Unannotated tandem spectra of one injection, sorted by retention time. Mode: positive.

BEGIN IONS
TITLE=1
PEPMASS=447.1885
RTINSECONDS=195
445.1632 21
385.1485 6
383.1637 15
374.1529 24
373.1524 100
343.1287 5
327.1478 5
301.1179 9
236.0918 35
210.0871 27
187.1515 4
183.0944 5
182.0918 23
164.0810 26
156.0767 6
136.0797 5
110.0719 20
95.0619 6
END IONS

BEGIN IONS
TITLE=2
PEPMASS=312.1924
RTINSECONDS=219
312.1931 40
296.1894 3
295.1848 15
294.1817 100
280.1669 9
277.1698 4
276.1671 21
268.1677 5
266.1768 4
223.1452 4
196.1333 4
186.1475 6
177.0543 8
170.1539 4
170.1173 4
152.0756 5
151.0404 7
149.0559 4
145.0290 6
114.0654 42
109.0758 4
END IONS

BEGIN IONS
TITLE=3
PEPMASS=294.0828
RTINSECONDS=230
236.0907 7
234.1063 5
220.0639 9
202.1101 5
174.0600 18
164.0732 5
147.0284 10
146.0727 6
146.0266 100
143.0926 5
137.0538 8
118.0338 6
114.0531 5
104.9817 12
100.0378 7
74.0104 7
73.0110 8
END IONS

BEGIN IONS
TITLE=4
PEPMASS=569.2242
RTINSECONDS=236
495.1863 25
374.1542 24
373.1513 100
273.0797 5
236.0919 8
215.1447 5
210.1133 5
210.0872 19
164.0811 9
129.1023 5
110.0754 5
END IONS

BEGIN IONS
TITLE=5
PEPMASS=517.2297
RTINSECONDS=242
517.2297 4
473.2410 2
406.1766 4
405.1749 23
404.1711 100
268.1184 8
209.1021 11
208.0963 81
164.0697 9
137.0594 7
END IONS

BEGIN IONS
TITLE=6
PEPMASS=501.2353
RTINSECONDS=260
501.2354 6
457.2514 5
390.1436 7
389.1777 24
388.1769 92
336.1375 5
268.1175 9
209.1023 18
208.0975 100
164.0704 18
121.0648 8
END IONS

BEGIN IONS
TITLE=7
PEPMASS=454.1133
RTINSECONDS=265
452.2402 17
452.1983 7
434.2336 7
219.0736 6
202.0518 6
199.0651 6
184.0729 100
147.0287 6
137.0602 8
104.1079 20
73.0136 6
END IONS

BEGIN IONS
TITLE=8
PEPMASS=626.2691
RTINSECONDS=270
626.2700 18
624.0327 28
623.0321 81
622.0298 6
556.1278 22
555.1238 100
541.0072 13
537.7466 9
537.2434 16
536.7406 6
536.2375 11
441.0938 24
423.0798 21
399.3246 6
381.0711 7
363.0599 12
321.0497 6
279.0394 9
255.2106 25
253.1956 27
145.0495 8
127.0383 6
END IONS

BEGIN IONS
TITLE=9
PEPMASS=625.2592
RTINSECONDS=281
623.0319 24
622.0281 100
558.0150 5
555.1233 4
541.0054 2
540.0061 12
477.9884 4
475.9925 3
455.9870 2
393.9690 3
END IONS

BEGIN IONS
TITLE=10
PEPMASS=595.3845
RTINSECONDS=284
595.3778 8
434.3367 7
433.3320 23
415.3247 4
400.1764 4
291.2191 3
290.2201 23
289.2159 100
287.2020 2
279.1385 5
278.1398 35
273.2201 7
271.2044 16
255.2101 3
254.1962 4
253.1972 12
167.1076 4
164.0704 3
161.1320 17
137.0592 3
127.0384 2
115.0770 5
END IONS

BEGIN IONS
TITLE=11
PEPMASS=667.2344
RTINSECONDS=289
667.2365 100
623.0249 14
622.0302 82
540.0031 6
453.1601 3
441.1527 10
440.1464 36
425.1227 3
191.0725 3
129.0963 3
END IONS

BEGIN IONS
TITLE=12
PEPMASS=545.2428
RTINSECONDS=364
545.2429 100
531.2969 10
480.2218 6
479.7272 25
479.2208 51
464.2153 4
399.1981 4
398.6981 17
398.1967 36
381.0714 3
363.0576 3
335.6776 6
335.1780 10
326.6733 4
272.0665 7
263.0615 6
248.0532 3
177.0074 4
158.9961 10
127.0402 3
97.0321 4
73.0304 3
END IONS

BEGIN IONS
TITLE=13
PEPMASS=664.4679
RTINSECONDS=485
664.4691 100
622.0305 34
END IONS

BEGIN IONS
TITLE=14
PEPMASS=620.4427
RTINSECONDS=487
620.4434 52
602.0245 3
559.0168 4
558.0189 36
541.0118 8
540.0067 100
478.9891 4
477.9892 36
475.9933 21
457.9842 6
455.9857 17
415.9739 17
413.9817 12
395.9680 4
393.9712 17
353.9563 4
351.9603 6
331.9522 9
290.9271 3
289.9440 4
287.9455 3
269.9366 5
END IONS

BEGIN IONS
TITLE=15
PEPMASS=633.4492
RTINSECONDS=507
633.4542 100
END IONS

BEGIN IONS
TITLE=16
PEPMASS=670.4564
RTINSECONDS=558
670.4568 100
623.0356 7
622.0337 9
117.0901 6
END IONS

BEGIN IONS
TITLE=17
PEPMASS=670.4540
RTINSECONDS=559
670.4591 100
622.0261 13
389.2568 5
186.1252 5
175.1349 5
END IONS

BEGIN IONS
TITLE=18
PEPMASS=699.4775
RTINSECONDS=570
699.4733 100
698.1146 5
END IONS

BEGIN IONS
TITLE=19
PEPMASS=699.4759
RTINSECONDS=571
699.4755 100
601.5262 4
447.2996 4
184.8875 4
END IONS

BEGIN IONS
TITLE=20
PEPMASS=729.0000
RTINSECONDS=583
729.0002 100
727.4828 7
621.4244 6
563.3815 6
447.2910 5
371.2388 5
184.0732 6
175.1368 5
END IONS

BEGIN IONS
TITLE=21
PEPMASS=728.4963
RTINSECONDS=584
728.4977 100
679.4570 5
621.4204 5
505.3423 3
447.2928 4
389.2559 4
184.0735 6
117.0926 3
END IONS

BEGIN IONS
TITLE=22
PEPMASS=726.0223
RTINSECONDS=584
722.4833 49
563.3690 50
505.3264 56
447.2948 100
389.2563 57
175.1344 63
117.0925 49
END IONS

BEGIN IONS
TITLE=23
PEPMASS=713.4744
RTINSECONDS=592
713.4745 100
690.4731 5
575.5040 11
284.8109 5
203.0598 6
END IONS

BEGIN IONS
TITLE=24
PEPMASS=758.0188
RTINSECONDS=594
758.0195 100
756.5062 4
738.5131 3
679.4604 5
505.3386 5
447.2935 4
184.0744 19
157.0990 4
115.0776 3
END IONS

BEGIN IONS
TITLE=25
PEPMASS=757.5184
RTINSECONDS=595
757.5201 100
737.4917 2
575.5027 3
563.3735 3
505.3294 3
447.2953 4
389.2518 4
233.1736 3
184.0730 13
175.1347 3
117.0951 2
END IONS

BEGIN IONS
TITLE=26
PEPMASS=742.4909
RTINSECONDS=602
742.4952 100
603.5349 4
563.3656 5
505.3455 4
389.2464 4
87.0450 5
END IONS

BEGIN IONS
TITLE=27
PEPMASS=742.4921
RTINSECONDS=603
742.4940 100
284.8132 6
END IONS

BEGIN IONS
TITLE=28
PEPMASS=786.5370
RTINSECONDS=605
786.5380 100
679.4592 3
563.3739 3
447.2908 6
389.2494 3
284.8213 4
233.1739 4
190.9028 3
184.0732 34
175.1351 5
117.0925 4
115.0764 4
END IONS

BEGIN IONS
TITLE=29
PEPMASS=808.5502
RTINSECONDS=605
808.5511 100
808.4648 7
807.5462 12
END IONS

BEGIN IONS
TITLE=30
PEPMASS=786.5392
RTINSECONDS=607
786.5374 100
680.4643 2
679.4800 2
621.4214 5
563.3769 2
505.3431 3
503.3148 2
447.2907 2
284.8111 3
233.1786 3
184.0715 15
175.1311 3
157.1035 2
117.0907 5
END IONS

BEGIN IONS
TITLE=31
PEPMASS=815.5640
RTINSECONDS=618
815.5588 100
737.4984 2
679.4591 2
621.4238 2
563.3681 2
506.3408 2
505.3337 3
447.2959 2
389.2477 2
284.8164 2
233.1732 3
190.9029 3
175.1322 3
117.0912 5
115.0748 2
END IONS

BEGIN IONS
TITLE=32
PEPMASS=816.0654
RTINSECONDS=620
816.0611 100
814.5524 8
737.4954 2
679.4473 3
621.4241 2
564.3856 2
563.3779 3
505.3336 5
447.2934 4
389.2448 2
186.1246 3
184.0731 4
175.1344 3
117.0903 3
END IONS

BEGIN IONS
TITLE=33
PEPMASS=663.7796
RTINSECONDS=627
663.7749 100
661.4648 5
622.0277 12
284.8185 12
203.0530 6
END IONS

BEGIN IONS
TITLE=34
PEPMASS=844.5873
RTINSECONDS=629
844.5787 100
621.4100 4
563.3783 3
447.2888 3
389.2591 3
175.1344 3
117.0892 7
END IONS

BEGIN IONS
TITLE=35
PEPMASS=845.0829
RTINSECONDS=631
845.0820 100
843.5749 10
795.5393 2
765.0311 2
737.5020 3
680.4816 2
679.4650 2
679.4134 2
622.4210 2
621.4037 2
563.3738 2
505.3390 4
389.2507 4
284.8148 2
273.1889 2
233.1700 2
186.1235 2
175.1322 5
157.1062 2
117.0878 3
END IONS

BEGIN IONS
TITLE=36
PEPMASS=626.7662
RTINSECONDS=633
625.0349 10
624.7455 7
624.4062 11
624.0325 100
623.0307 66
622.0308 6
542.0132 10
541.0126 11
477.0036 4
405.2411 6
190.8986 6
117.0937 5
END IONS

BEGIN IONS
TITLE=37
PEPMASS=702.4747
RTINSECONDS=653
702.4705 100
699.9921 5
698.9937 10
621.4187 5
365.1020 13
203.0513 13
190.9022 6
END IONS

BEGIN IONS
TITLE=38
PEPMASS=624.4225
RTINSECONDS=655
622.0290 100
558.0154 4
540.0059 10
477.9893 4
475.9914 2
393.9717 2
END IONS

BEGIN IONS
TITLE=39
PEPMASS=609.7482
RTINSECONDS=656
609.7452 100
505.3344 6
447.2959 4
438.2865 5
313.1986 4
190.9015 4
END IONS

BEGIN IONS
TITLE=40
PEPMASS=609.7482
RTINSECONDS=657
609.7455 100
505.3302 5
380.7511 3
233.1654 3
175.1360 4
END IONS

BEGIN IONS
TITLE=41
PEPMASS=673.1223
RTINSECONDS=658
673.5385 4
673.4544 60
673.1210 100
672.7819 82
672.4468 5
END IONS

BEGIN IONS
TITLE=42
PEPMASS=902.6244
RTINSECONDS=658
902.6234 100
854.5885 2
853.5850 4
737.5116 4
679.4587 4
621.4176 2
563.3782 4
505.3405 3
447.2904 5
389.2471 4
186.1264 2
175.1326 4
157.1239 5
117.0916 3
END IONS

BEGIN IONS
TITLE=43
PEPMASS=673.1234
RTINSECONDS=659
673.4567 91
673.2759 4
673.1191 100
672.7867 93
END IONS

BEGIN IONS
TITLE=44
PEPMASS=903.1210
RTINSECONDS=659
903.1225 100
901.5994 6
795.5502 2
737.4928 4
621.4249 3
563.3815 3
505.3363 5
447.2891 2
101.0976 2
END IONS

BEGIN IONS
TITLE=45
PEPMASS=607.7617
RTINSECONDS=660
605.4132 100
604.7342 97
447.2829 76
END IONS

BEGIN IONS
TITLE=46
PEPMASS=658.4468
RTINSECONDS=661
658.4411 100
438.2984 4
END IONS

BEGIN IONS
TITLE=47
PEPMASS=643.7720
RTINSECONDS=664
644.1005 54
643.7641 100
643.4350 77
643.0916 6
642.7667 5
END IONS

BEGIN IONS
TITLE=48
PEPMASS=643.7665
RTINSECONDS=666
644.1033 61
643.7704 96
643.4323 100
END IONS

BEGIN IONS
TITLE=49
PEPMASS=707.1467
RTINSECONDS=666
707.1450 100
705.5649 6
705.5010 27
704.9985 6
525.3582 6
449.2815 5
203.0512 17
190.9023 6
117.0902 6
END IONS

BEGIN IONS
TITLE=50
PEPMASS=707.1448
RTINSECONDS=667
707.1439 100
705.5894 3
705.4891 12
381.7367 4
203.0515 8
190.9034 5
117.0937 4
END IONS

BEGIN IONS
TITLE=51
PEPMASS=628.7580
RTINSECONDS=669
628.7589 100
563.3769 4
505.3388 3
447.3018 4
351.2285 3
190.9042 3
117.0926 3
END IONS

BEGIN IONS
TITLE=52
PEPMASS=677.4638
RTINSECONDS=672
677.4548 100
675.1909 10
END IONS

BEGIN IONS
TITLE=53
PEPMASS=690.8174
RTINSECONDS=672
688.1265 27
687.4588 30
191.9027 36
190.9026 100
END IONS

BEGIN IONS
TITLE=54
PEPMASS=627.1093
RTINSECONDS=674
625.0311 12
624.7620 21
624.4301 25
624.0330 100
621.4119 8
505.3361 10
447.2896 11
438.2898 12
409.2719 16
331.2118 8
190.9010 13
END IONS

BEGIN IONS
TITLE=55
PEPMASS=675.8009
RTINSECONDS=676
673.4553 22
673.1157 52
672.7825 100
672.1190 22
621.4201 30
424.2709 21
END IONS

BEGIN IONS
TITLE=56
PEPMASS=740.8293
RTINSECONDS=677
740.8274 100
190.8999 7
117.0931 6
END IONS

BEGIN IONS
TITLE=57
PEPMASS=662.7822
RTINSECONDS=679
662.7792 100
438.2820 5
402.2615 5
END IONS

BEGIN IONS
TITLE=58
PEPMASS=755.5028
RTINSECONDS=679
755.5061 100
438.7862 7
190.9000 9
END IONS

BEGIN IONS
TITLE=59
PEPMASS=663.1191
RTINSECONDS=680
663.1157 100
505.3309 2
END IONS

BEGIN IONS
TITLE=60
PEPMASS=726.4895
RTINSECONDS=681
726.4878 100
701.7921 4
END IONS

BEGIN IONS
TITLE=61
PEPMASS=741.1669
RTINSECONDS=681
741.1644 100
687.7915 4
606.8901 4
END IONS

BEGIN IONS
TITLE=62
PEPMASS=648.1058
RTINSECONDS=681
648.1049 100
467.3064 6
END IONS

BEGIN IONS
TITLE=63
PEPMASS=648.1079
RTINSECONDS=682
648.1061 100
621.4277 6
505.3397 5
447.2997 5
409.2646 4
389.2454 5
365.1071 7
END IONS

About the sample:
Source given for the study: food metagenome
Mass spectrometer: maXis
Study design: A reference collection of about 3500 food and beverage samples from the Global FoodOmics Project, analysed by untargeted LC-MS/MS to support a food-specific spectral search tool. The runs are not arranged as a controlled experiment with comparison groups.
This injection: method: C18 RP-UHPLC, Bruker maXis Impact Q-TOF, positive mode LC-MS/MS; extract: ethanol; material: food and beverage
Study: Global Foodomics dataset 3500
